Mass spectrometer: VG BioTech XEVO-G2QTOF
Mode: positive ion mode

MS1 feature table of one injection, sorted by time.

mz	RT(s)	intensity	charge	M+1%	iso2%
130.051	579	1.6e2	-	-	-
141.983	579	1.5e2	-	-	-
131.534	579	2.2e2	-	-	-
279.232	579	2.2e2	-	-	-
188.957	579	1.7e2	-	-	-
354.422	579	1.1e2	-	-	-
153.139	579	1.0e2	-	-	-
110.020	579	3.0e2	-	-	-
449.107	579	1.4e2	-	-	-
195.994	579	1.1e2	-	-	-
171.148	579	1.5e2	-	-	-
148.059	579	1.5e2	-	-	-
283.262	579	1.4e2	-	-	-
91.508	579	1.3e2	-	-	-
113.016	580	2.8e2	-	-	-
91.498	580	1.2e2	-	-	-
160.983	580	1.4e2	-	-	-
165.982	580	1.3e2	-	-	-
141.987	580	1.2e2	-	-	-
142.992	580	1.1e2	-	-	-
354.414	580	2.1e2	-	-	-
200.125	581	1.0e2	-	-	-
114.013	581	1.0e2	-	-	-
158.962	581	1.2e2	-	-	-
140.996	581	1.9e2	-	-	-
90.512	581	1.8e2	-	-	-
101.071	581	1.2e2	-	-	-
163.040	582	4.0e2	-	-	-
186.976	582	1.9e2	-	-	-
284.917	582	1.0e2	-	-	-
182.961	582	1.7e2	-	-	-
449.112	582	1.5e2	-	-	-
283.266	582	1.2e2	-	-	-
130.048	582	2.1e2	-	-	-
186.985	583	1.9e2	-	-	-
335.197	583	1.6e2	-	-	-
89.505	583	1.0e2	-	-	-
148.058	583	1.5e2	-	-	-
102.033	583	1.3e2	-	-	-
158.959	583	1.2e2	-	-	-
199.170	584	1.1e2	-	-	-
149.930	585	1.5e2	-	-	-
355.108	585	1.3e2	-	-	-
449.094	585	1.1e2	-	-	-
279.227	586	1.7e2	-	-	-
190.959	586	3.2e2	-	-	-
158.962	586	1.6e2	-	-	-
182.959	586	1.6e2	-	-	-
112.518	586	3.0e2	-	-	-
454.292	586	2.6e2	-	-	-
143.956	586	1.8e2	-	-	-
109.521	586	1.1e2	-	-	-
223.989	587	2.7e2	-	-	-
454.305	587	1.2e2	-	-	-
186.980	587	3.2e2	-	-	-
141.982	587	1.9e2	-	-	-
91.501	587	1.8e2	-	-	-
160.092	587	1.1e2	-	-	-
454.287	587	3.1e2	-	-	-
156.987	587	1.0e2	-	-	-
140.995	587	2.6e2	-	-	-
94.044	587	1.4e2	-	-	-
381.086	588	1.4e2	-	-	-
140.991	588	1.4e2	-	-	-
176.090	588	1.4e2	-	-	-
128.106	588	1.2e2	-	-	-
102.034	588	1.8e2	-	-	-
151.036	588	1.7e2	-	-	-
355.100	588	1.3e2	-	-	-
147.930	588	1.7e2	-	-	-
283.267	588	1.1e2	-	-	-
277.177	588	1.8e2	-	-	-
99.512	588	1.4e2	-	-	-
255.234	589	3.0e2	-	-	-
449.107	589	1.7e2	-	-	-
89.506	589	1.4e2	-	-	-
454.296	589	2.6e2	-	-	-
182.961	589	1.1e2	-	-	-
143.953	589	1.1e2	-	-	-
131.532	589	2.1e2	-	-	-
174.954	589	1.6e2	-	-	-
284.912	589	1.5e2	-	-	-
188.953	589	1.5e2	-	-	-
94.046	589	1.7e2	-	-	-
182.986	589	1.4e2	-	-	-
281.246	590	2.6e2	-	-	-
130.049	590	2.7e2	-	-	-
224.161	590	1.3e2	-	-	-
114.014	590	1.1e2	-	-	-
186.977	591	1.7e2	-	-	-
171.150	591	1.3e2	-	-	-
163.041	591	2.3e2	-	-	-
188.959	591	1.5e2	-	-	-
255.224	591	1.5e2	-	-	-
284.913	591	1.1e2	-	-	-
279.231	591	2.0e2	-	-	-
91.501	591	1.4e2	-	-	-
160.097	592	2.4e2	-	-	-
497.347	592	2.4e2	-	-	-
110.020	592	2.8e2	-	-	-
132.530	592	1.1e2	-	-	-
449.102	593	1.2e2	-	-	-
91.504	593	2.5e2	-	-	-
281.250	593	1.5e2	-	-	-
355.097	593	1.4e2	-	-	-
522.350	593	1.3e2	-	-	-
160.984	593	1.4e2	-	-	-
200.131	594	1.4e2	-	-	-
109.521	594	1.3e2	-	-	-
102.128	594	1.0e2	-	-	-
284.910	594	2.4e2	-	-	-
255.236	594	2.2e2	-	-	-
182.984	594	1.9e2	-	-	-
143.127	594	1.2e2	-	-	-
140.997	594	1.5e2	-	-	-
114.016	594	1.5e2	-	-	-
186.981	596	3.8e2	-	-	-
113.017	596	3.8e2	-	-	-
176.093	596	1.9e2	-	-	-
149.933	596	1.8e2	-	-	-
99.511	596	1.7e2	-	-	-
89.506	596	1.4e2	-	-	-
195.997	596	1.5e2	-	-	-
112.517	596	2.8e2	-	-	-
279.230	597	1.7e2	-	-	-
94.045	597	1.5e2	-	-	-
297.234	597	1.1e2	-	-	-
141.981	597	2.2e2	-	-	-
158.962	597	1.5e2	-	-	-
151.036	597	1.0e2	-	-	-
101.070	597	1.2e2	-	-	-
298.244	597	1.1e2	-	-	-
109.522	597	1.1e2	-	-	-
176.090	598	2.0e2	-	-	-
148.056	598	1.2e2	-	-	-
140.997	598	1.7e2	-	-	-
188.960	598	1.5e2	-	-	-
171.150	598	1.3e2	-	-	-
186.984	598	2.5e2	-	-	-
223.986	598	3.4e2	-	-	-
131.532	599	2.8e2	-	-	-
256.918	599	1.2e2	-	-	-
355.100	599	1.1e2	-	-	-
131.535	599	2.6e2	-	-	-
279.234	599	1.9e2	-	-	-
114.018	599	1.0e2	-	-	-
281.253	600	1.5e2	-	-	-
158.958	600	1.3e2	-	-	-
182.963	600	1.2e2	-	-	-
139.986	600	4.0e2	-	-	-
449.106	600	2.9e2	-	-	-
178.991	600	1.2e2	-	-	-
147.931	600	1.6e2	-	-	-
188.957	600	1.5e2	-	-	-
163.045	600	1.0e2	-	-	-
255.231	600	2.5e2	-	-	-
156.994	600	2.2e2	-	-	-
148.059	601	2.7e2	-	-	-
132.532	601	1.6e2	-	-	-
149.928	601	1.5e2	-	-	-
186.981	601	3.6e2	-	-	-
109.521	601	1.7e2	-	-	-
297.242	601	1.3e2	-	-	-
143.957	601	1.1e2	-	-	-
283.257	601	2.2e2	-	-	-
355.110	601	1.5e2	-	-	-
255.225	602	1.5e2	-	-	-
279.157	602	2.2e2	-	-	-
110.017	602	2.9e2	-	-	-
223.989	602	2.6e2	-	-	-
141.983	602	1.7e2	-	-	-
281.247	603	1.6e2	-	-	-
91.503	603	4.0e2	-	-	-
147.929	603	1.8e2	-	-	-
190.957	603	1.5e2	-	-	-
223.986	603	1.5e2	-	-	-
142.990	603	1.1e2	-	-	-
205.086	603	1.9e2	-	-	-
131.531	603	1.2e2	-	-	-
176.088	603	1.1e2	-	-	-
89.502	603	1.0e2	-	-	-
163.043	604	2.0e2	-	-	-
148.063	604	1.8e2	-	-	-
89.507	604	1.2e2	-	-	-
102.036	604	1.0e2	-	-	-
153.132	604	1.1e2	-	-	-
94.046	604	2.9e2	-	-	-
158.983	604	1.4e2	-	-	-
160.100	604	1.2e2	-	-	-
188.959	604	1.7e2	-	-	-
143.981	604	1.1e2	-	-	-
255.232	605	2.3e2	-	-	-
279.232	605	1.2e2	-	-	-
176.092	605	1.4e2	-	-	-
317.114	606	1.5e2	-	-	-
200.130	606	1.1e2	-	-	-
99.511	606	1.0e2	-	-	-
449.119	607	2.0e2	-	-	-
186.958	607	1.2e2	-	-	-
142.991	607	1.0e2	-	-	-
